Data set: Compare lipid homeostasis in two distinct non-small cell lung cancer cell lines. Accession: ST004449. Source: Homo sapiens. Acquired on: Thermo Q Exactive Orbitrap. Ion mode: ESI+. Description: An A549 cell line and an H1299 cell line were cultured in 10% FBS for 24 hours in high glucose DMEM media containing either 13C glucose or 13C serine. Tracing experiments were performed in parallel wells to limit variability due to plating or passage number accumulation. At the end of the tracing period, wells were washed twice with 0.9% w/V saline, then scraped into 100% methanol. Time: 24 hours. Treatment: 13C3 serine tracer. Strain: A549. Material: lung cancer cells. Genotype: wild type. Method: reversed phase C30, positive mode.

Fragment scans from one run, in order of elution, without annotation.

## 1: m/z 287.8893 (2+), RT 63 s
**+++ (>50%)** 217.1700	245.2009
**++ (10-50%)** 52.9731	53.7045	72.0807	75.6147	76.8078	77.4075	87.9043	91.9987	128.7095	135.0864	227.0753

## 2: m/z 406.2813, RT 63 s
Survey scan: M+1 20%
**+++ (>50%)** 129.0183	185.0811
**++ (10-50%)** 79.0917	81.0196

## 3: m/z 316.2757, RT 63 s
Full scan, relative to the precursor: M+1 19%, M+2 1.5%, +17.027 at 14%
**+++ (>50%)** 245.2009	316.2747
**+ (<10%)** 162.9237	172.9711	190.9906	218.2452

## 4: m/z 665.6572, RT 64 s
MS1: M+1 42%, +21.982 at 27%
**+++ (>50%)** 100.1120	381.3834	383.3964
**++ (10-50%)** 211.9987	215.0914	474.2828	590.6757	619.8427	647.6426

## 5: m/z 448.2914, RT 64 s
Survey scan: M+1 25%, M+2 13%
**+++ (>50%)** 157.0132	214.7625	238.9023	367.3599
**++ (10-50%)** 63.0768

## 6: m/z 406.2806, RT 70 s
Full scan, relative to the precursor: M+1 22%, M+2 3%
**+++ (>50%)** 128.9877	129.0180	129.8497	173.9768	185.0811	219.8905
**++ (10-50%)** 149.0287

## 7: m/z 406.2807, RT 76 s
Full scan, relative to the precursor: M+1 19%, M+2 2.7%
**+++ (>50%)** 129.0178	185.0809	397.9864
**++ (10-50%)** 186.0405

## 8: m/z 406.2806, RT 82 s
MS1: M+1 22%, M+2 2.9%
**+++ (>50%)** 129.0179
**++ (10-50%)** 60.0243	96.9195	122.0533

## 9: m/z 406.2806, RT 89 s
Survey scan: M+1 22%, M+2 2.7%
**+++ (>50%)** 129.0183	185.0809
**++ (10-50%)** 60.0017	86.9614	129.0713	207.8686

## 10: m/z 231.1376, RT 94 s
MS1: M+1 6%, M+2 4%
**+++ (>50%)** 60.0809	65.2690	77.2779	142.4974	171.0562
**++ (10-50%)** 60.2841	63.3256	65.7560

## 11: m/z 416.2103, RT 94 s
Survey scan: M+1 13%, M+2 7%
**+++ (>50%)** 60.0809	73.0282	89.0596	133.0857	346.8201	375.1057
**++ (10-50%)** 64.0010	79.8917	96.1253	289.1230

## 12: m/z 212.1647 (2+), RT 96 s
**+++ (>50%)** 97.0647	195.1378	212.1640
**++ (10-50%)** 67.0542	71.0490	87.0440	107.0855	109.1012	149.1327	159.1164	177.1273
**+ (<10%)** 81.0700	83.0855	85.0645	93.0698	111.0801	135.0804	140.1259

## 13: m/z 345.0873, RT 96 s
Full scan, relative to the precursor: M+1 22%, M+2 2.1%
**+++ (>50%)** 345.0864
**+ (<10%)** 50.3490	53.4730	64.9033	73.2183	77.4630	79.5489	92.1509	92.8979	96.3230	103.3080	120.7193

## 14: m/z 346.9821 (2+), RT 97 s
**+++ (>50%)** 142.9384	164.9203	184.9857
**+ (<10%)** 51.5823	51.7470	53.4700	59.4294	60.8036	73.0177	74.6133	88.0633	95.5067	174.0531	262.8874

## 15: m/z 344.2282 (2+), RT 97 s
**+++ (>50%)** 89.0596	133.0858
**++ (10-50%)** 177.1116	327.1993
**+ (<10%)** 53.9858	112.0071	142.5632	145.8640	184.1821

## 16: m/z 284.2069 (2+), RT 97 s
**+++ (>50%)** 89.0596	133.0854
**++ (10-50%)** 59.0493	73.0284	80.9479	103.0751	104.1066	147.1013	164.9194	184.0738	239.1488	242.0782
**+ (<10%)** 66.7490	96.8900	184.9861	214.8876	247.2960	256.3598

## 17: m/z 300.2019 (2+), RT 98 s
**+++ (>50%)** 89.0597	133.0859
**++ (10-50%)** 177.1120	283.1741
**+ (<10%)** 50.3173	58.1068	65.7892	94.7496	121.0656	123.7865	210.1850

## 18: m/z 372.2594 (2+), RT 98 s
**+++ (>50%)** 89.0595	133.0857
**++ (10-50%)** 59.0493	80.9479	87.0439	103.0752
**+ (<10%)** 73.0283	75.5043	77.4313	78.9983	81.3365	90.0099	94.1849	97.8543	193.6415	204.3025	304.3416	309.4308

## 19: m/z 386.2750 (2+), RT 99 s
**+++ (>50%)** 89.0596
**++ (10-50%)** 59.0492	87.0439	103.0753	131.0706	133.0858	147.1016	177.1117	201.8245
**+ (<10%)** 60.8473	73.9002	142.1298

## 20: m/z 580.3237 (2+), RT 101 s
**+++ (>50%)** 99.0804	193.1431
**++ (10-50%)** 93.6873	117.0913	132.0439	132.9936	133.4910	149.2643	175.1333	184.9846	269.0916	324.7155	346.9817	401.1721	459.2150	534.3173	912.7676	1093.6672

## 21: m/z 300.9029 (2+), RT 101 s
**+++ (>50%)** 80.9479	89.0597	142.9385
**++ (10-50%)** 133.0859	164.9206	184.9853	283.1743
**+ (<10%)** 54.2595	60.3613	77.1687	114.7090	134.0901	177.1106

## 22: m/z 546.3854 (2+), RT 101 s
**+++ (>50%)** 89.0595
**++ (10-50%)** 83.9949	87.0436	96.6750	101.0593	103.0753	103.1996	107.0486	126.2947	127.5193	133.0859	147.1015	177.1117	189.7180

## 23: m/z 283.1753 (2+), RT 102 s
**+++ (>50%)** 89.0597
**++ (10-50%)** 133.0861
**+ (<10%)** 50.2349	66.4521	69.6117	71.8562	99.6161	173.1697	223.6108	231.2422

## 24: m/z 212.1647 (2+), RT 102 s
**+++ (>50%)** 97.0647	195.1379	212.1642
**++ (10-50%)** 67.0542	71.0490	87.0439	93.0698	109.1010	149.1320	177.1273
**+ (<10%)** 81.0698	83.0854	97.1010	107.0855	117.0701	135.0799	159.1165	170.1182

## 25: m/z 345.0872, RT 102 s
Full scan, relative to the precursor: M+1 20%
**+++ (>50%)** 345.0864
**+ (<10%)** 89.0595	133.0863

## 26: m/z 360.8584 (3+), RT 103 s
**+++ (>50%)** 129.0181	184.9851	185.0806
**++ (10-50%)** 80.9477	82.9447	91.0540	142.9384	157.0128	164.9206	242.9435	595.5220
**+ (<10%)** 126.3082	145.0735	156.5326	178.1495	238.5939	369.4183	551.1210

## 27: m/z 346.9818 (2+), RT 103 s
**+++ (>50%)** 142.9382	164.9202	184.9857
**++ (10-50%)** 262.8868
**+ (<10%)** 52.3119	60.3283	60.9339	68.1182	71.6516	83.7706	84.0276	95.7312	104.4706	109.0354	121.4136

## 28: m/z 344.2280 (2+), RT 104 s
**+++ (>50%)** 89.0596	133.0857
**++ (10-50%)** 177.1120	327.2007
**+ (<10%)** 50.4660	107.0698	116.4055	126.1000	206.5461	271.8211	309.1798

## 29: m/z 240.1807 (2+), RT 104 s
**+++ (>50%)** 59.0493	103.0752
**++ (10-50%)** 89.0596	147.1010
**+ (<10%)** 90.0629	133.0856	134.0890	195.1223	223.1519

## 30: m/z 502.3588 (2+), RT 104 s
**+++ (>50%)** 89.0595
**++ (10-50%)** 72.7998	77.4397	78.3433	78.5463	87.0440	89.4962	91.9981	101.0593	103.0752	115.2767	129.4280	133.0857	147.1015	191.1271	476.0499	985.2416

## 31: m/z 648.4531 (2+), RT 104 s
**+++ (>50%)** 103.0754	133.0857	147.1013	764.3893
**++ (10-50%)** 158.4228	203.9503	205.1419	266.7844	280.7574	287.2700	483.2324	807.2026	868.1437

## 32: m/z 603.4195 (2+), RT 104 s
**+++ (>50%)** 89.0596	133.0859
**++ (10-50%)** 87.0440	101.0597	101.0962	103.0751	147.1016	177.1120	191.1278	1196.5997
**+ (<10%)** 88.9857	91.9916	96.9428	337.2115	1175.3102

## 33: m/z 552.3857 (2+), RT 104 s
**+++ (>50%)** 89.0596	133.0860
**++ (10-50%)** 87.0440	96.1675	97.6677	101.0595	103.0754	147.1019	193.1431	604.3784	844.7147

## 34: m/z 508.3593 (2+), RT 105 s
**+++ (>50%)** 89.0598
**++ (10-50%)** 77.0515	77.8459	80.3326	83.8658	87.0441	91.9910	101.0596	103.0753	124.5265	126.7187	133.0856	147.1015	160.8554	177.1120	245.2951	351.9429	449.7944

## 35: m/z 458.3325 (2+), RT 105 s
**+++ (>50%)** 89.0595	103.0752
**++ (10-50%)** 87.0440	101.0596	131.0703	133.0855	147.1010	161.1172	177.1116
**+ (<10%)** 73.0284	86.6720	114.4640	117.0912	140.8400	151.4297	268.8575	319.6916	393.3799

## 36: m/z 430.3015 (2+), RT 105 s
**+++ (>50%)** 80.9477	89.0596	133.0856
**++ (10-50%)** 59.0492	82.7072	82.9446	87.0439	88.0094	101.0598	103.0753	105.0457	131.0703	147.1010	235.2152	238.3671	272.8060	294.8757	357.2933

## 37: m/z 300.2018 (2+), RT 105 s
**+++ (>50%)** 89.0595	133.0858
**++ (10-50%)** 283.1747
**+ (<10%)** 73.6047	75.1493	77.4546	103.2215	116.2807	127.6612	177.1119	215.3786	296.1278

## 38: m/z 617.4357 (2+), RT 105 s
**+++ (>50%)** 59.0493	89.0595
**++ (10-50%)** 73.0284	87.0439	101.0597	103.0752	133.0858	147.1014	177.1120
**+ (<10%)** 57.0337	57.0701	73.0647	87.0802	101.0959	129.0914	145.1221	191.1271	205.1426

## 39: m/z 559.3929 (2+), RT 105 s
**+++ (>50%)** 89.0596	133.0859
**++ (10-50%)** 87.0440	101.0597	103.0752	129.0910	147.1013	177.1119	191.1277
**+ (<10%)** 91.9979	101.0962	109.0753	117.0905	127.0756	145.0854	145.1219	205.1428	363.9432

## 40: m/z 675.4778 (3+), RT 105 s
**+++ (>50%)** 145.1221	147.1012	159.1379	177.1123	191.1281	1286.2791	1703.0314
**++ (10-50%)** 160.9639	173.2929	205.1435	242.0819	253.6833	484.6223	646.6438	696.4255	813.5447

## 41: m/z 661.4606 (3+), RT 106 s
**+++ (>50%)** 145.1222	147.1010	177.1120	191.1276
**++ (10-50%)** 159.1377	189.1477	205.1440	219.2225	224.8272	235.1550	248.0148	293.5796	1545.5674

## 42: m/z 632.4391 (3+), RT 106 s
**+++ (>50%)** 133.0859
**++ (10-50%)** 145.1224	147.1012	156.1660	159.1373	161.1167	177.1122	191.1275	235.1548	244.2132	264.6616	506.6061	1888.0636
**+ (<10%)** 176.5510	232.1868

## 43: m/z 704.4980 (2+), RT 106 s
**+++ (>50%)** 59.0493	89.0596
**++ (10-50%)** 57.0699	73.0284	87.0440	91.9981	101.0597	101.0961	103.0751	133.0857	145.1220	147.1013
**+ (<10%)** 55.0545	85.0647	159.1383	191.1273	385.3282	386.3313

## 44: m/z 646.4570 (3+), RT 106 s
**+++ (>50%)** 133.0855	177.1120	191.1277
**++ (10-50%)** 145.1219	147.1011	152.6465	159.1380	189.1478	205.1438	241.9669	244.8300	317.7435	341.2960	355.0995	484.6245	484.7865	1121.1962	1777.9723

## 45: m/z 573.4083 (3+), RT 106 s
**+++ (>50%)** 133.0859	147.1014
**++ (10-50%)** 123.0907	129.0902	131.1067	145.0844	145.1221	146.4229	177.1119	191.1275	205.1431	207.4191	410.5562	446.8235	565.0330	672.2218	1568.6389

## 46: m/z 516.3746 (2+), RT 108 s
**+++ (>50%)** 89.0596
**++ (10-50%)** 87.0440	101.0596	103.0752	115.0753	117.0910	133.0860	141.0910	145.1217	147.1014	161.1167
**+ (<10%)** 73.0284	126.7928	131.0525	177.1122	191.1288	203.1651	981.9178

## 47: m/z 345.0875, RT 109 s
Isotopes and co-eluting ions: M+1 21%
**+++ (>50%)** 345.0864
**+ (<10%)** 301.0945

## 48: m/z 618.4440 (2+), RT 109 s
**+++ (>50%)** 89.0596	133.0856
**++ (10-50%)** 87.0440	101.0597	103.0751	131.0707	145.1223	147.1011	177.1121	201.1127	209.6834	215.4040	305.2801	453.4459	529.0219	660.8286
**+ (<10%)** 131.1067	514.7008

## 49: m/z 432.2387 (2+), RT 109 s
**+++ (>50%)** 105.0697
**++ (10-50%)** 89.0596	121.0648	133.0857
**+ (<10%)** 61.2597	69.0335	80.9478	82.9447	86.0183	93.0699	129.0545	143.2885	147.0645	177.1127	240.7996	255.3398	340.5663	417.1962

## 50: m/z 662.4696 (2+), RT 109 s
**+++ (>50%)** 59.0493	89.0595
**++ (10-50%)** 73.0282	87.0440	89.0645	101.0594	103.0752	133.0858	138.1759	147.1015	188.5090	191.1289	235.8732	244.6072
**+ (<10%)** 59.4690	115.2564

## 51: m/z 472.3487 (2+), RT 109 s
**+++ (>50%)** 59.0493	87.0438	89.0596
**++ (10-50%)** 73.0281	101.0597	101.0961	103.0752	133.0857	145.1221	147.1009
**+ (<10%)** 57.0701	83.0489	115.0756	117.0912	133.2382	257.0851	285.7971	303.7202

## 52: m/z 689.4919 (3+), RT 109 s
**+++ (>50%)** 145.1220	147.1007	159.1380	163.1350	167.5882	177.3571	184.5884	244.2382	493.8116	572.3516
**++ (10-50%)** 144.0958

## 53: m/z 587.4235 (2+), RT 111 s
**+++ (>50%)** 59.0493	89.0595
**++ (10-50%)** 75.2033	87.0440	87.4850	101.0959	103.0754	115.1113	121.2335	129.7125	133.0861	144.1077	144.7585	147.1012	180.6576	216.8422	341.5971	583.7587

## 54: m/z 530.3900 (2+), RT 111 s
**+++ (>50%)** 89.0597	133.0856
**++ (10-50%)** 87.0441	101.0596	101.0961	103.0754	115.0754	117.0907	145.1223	147.1010	159.1374	173.8808	188.2323	188.5509	191.1278	199.8887	317.3578	403.9059

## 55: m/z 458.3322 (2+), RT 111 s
**+++ (>50%)** 59.0492	89.0595	103.0753
**++ (10-50%)** 52.9628	71.2837	87.0440	101.0596	105.0703	109.9253	117.0907	133.0857	147.1009	176.7634	191.5728

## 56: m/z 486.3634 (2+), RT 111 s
**+++ (>50%)** 59.0493	89.0596	103.0752
**++ (10-50%)** 66.4695	73.0285	79.7132	87.0440	91.9924	101.0597	101.0961	111.0919	121.0827	131.1074	144.3598	145.1226	159.1374	203.1648	429.1146

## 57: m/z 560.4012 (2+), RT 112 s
**+++ (>50%)** 89.0596	101.0595
**++ (10-50%)** 87.0441	103.0752	121.3306	133.0862	141.0904	142.0944	147.1011	177.4014	190.3891	242.5866	351.2170	358.9263	368.6523	699.4413

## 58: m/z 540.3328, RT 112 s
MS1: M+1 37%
**+++ (>50%)** 53.9497	54.9603	69.0925	91.9924	290.7604	392.4626	417.9216

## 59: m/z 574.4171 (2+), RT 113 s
**+++ (>50%)** 89.0595
**++ (10-50%)** 59.0493	61.0268	76.8505	77.2058	85.1323	85.1797	86.9685	87.0440	101.0596	116.2825	174.6056	177.5273	261.4446	444.1682	453.0417	459.4384	468.6438

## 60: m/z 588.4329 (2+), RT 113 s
**+++ (>50%)** 89.0597
**++ (10-50%)** 83.3648	83.7961	84.9862	87.0436	91.5813	93.8536	94.8233	101.6448	103.0747	147.1008	152.7298	416.7741	462.3913	766.5902	905.1989
